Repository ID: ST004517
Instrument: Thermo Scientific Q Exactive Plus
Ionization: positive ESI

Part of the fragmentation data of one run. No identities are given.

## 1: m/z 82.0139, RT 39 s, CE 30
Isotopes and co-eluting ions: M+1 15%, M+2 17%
56.965:73 62.024:62 71.030:999 80.035:210 82.014:50

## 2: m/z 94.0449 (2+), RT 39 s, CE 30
62.024:48 71.030:999 71.530:126 72.028:54 80.035:304 80.535:44 82.537:140 100.024:54

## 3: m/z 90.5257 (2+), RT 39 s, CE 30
56.965:999 58.505:35 60.045:149 67.510:218 73.085:100 76.516:639 79.018:119 80.035:134 82.014:91 85.521:327 88.023:161 97.028:52 100.024:502 115.964:53 118.035:292 123.040:39 133.974:32 136.045:61

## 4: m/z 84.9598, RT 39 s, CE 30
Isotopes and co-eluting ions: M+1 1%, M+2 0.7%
56.965:468 71.952:149 84.960:999

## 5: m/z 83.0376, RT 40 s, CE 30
62.024:59 71.030:999 72.028:193 80.035:217 81.033:46

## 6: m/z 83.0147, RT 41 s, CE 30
62.024:52 71.030:999 72.028:202 80.035:257 81.033:54

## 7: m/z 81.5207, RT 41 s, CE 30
56.965:720 62.024:59 71.030:999 79.018:33

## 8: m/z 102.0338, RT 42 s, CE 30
52.123:847 52.142:999

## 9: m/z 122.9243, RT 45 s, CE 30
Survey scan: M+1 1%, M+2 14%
53.006:990 57.778:971 57.873:987 76.596:966 82.036:903 87.254:999 97.426:975

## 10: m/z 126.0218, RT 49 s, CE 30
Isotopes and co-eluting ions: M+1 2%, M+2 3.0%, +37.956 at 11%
52.627:671 53.375:689 67.504:593 68.939:605 69.750:999 96.683:700

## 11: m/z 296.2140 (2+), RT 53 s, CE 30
58.066:47 67.055:25 72.081:129 84.081:28 87.044:42 88.076:55 98.096:165 113.060:63 116.071:221 116.107:44 158.118:251 238.173:48 296.214:999 300.217:26 318.227:47 416.300:40 434.311:316 435.314:65

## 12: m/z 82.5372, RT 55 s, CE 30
55.055:52 62.024:46 71.030:999 72.028:44 80.035:333

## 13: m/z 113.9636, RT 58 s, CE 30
70.596:974 86.718:999 106.704:846

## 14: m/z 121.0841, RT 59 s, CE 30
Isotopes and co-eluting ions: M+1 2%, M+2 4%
61.544:458 69.144:999 79.272:518 88.343:438 97.424:883

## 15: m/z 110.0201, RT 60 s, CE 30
68.307:598 70.147:897 91.803:570 91.978:725 97.425:999

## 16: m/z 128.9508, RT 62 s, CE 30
62.496:814 65.995:862 70.596:888 75.645:828 79.074:850 98.901:880 99.652:917 121.208:999

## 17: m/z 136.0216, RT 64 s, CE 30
69.050:788 102.093:858 119.092:820 136.022:999

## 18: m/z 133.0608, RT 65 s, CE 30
70.596:999 70.600:888 71.717:767 82.292:613 90.379:655 116.701:610

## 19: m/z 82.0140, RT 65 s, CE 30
56.965:252 62.025:38 71.030:999 80.035:357

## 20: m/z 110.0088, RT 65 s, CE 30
63.016:601 70.957:999 84.743:735 91.058:655 97.424:714

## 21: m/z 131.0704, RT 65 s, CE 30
53.434:510 57.513:531 58.487:625 66.799:525 70.597:572 86.097:999 117.752:560

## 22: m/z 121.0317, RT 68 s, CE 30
68.516:340 69.054:999 69.057:308 73.796:323

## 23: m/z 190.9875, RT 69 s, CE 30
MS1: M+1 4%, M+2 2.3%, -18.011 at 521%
55.935:302 59.050:305 78.029:306 82.873:270 87.044:808 88.040:398 114.071:276 123.946:279 128.951:999 146.027:439 146.961:430 149.940:370 164.984:300 176.972:384

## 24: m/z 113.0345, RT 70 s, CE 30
52.731:936 54.299:810 55.722:874 67.550:860 69.987:999 71.499:851 85.665:808 97.425:978

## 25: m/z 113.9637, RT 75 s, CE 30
65.994:198 68.236:999 68.241:373 76.558:270 97.426:469 108.324:239

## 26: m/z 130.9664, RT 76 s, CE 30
84.081:277 85.084:999 95.952:106 100.925:111 121.096:93

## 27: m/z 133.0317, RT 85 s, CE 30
50.898:90 68.946:193 68.949:141 70.074:113 86.097:124 87.100:999

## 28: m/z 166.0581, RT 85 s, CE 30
103.054:34 120.081:999 121.084:36 124.047:37 131.049:31

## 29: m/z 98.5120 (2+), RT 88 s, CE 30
53.039:114 55.055:137 57.935:199 69.034:510 70.066:223 71.050:168 72.938:166 79.055:227 81.034:95 81.070:999 87.004:322 88.004:151 90.948:59 96.009:58 97.010:80 113.964:169 115.964:97 131.974:96

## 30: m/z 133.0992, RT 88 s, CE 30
69.152:30 69.156:72 70.074:95 86.097:192 87.100:999 97.424:44 129.599:32
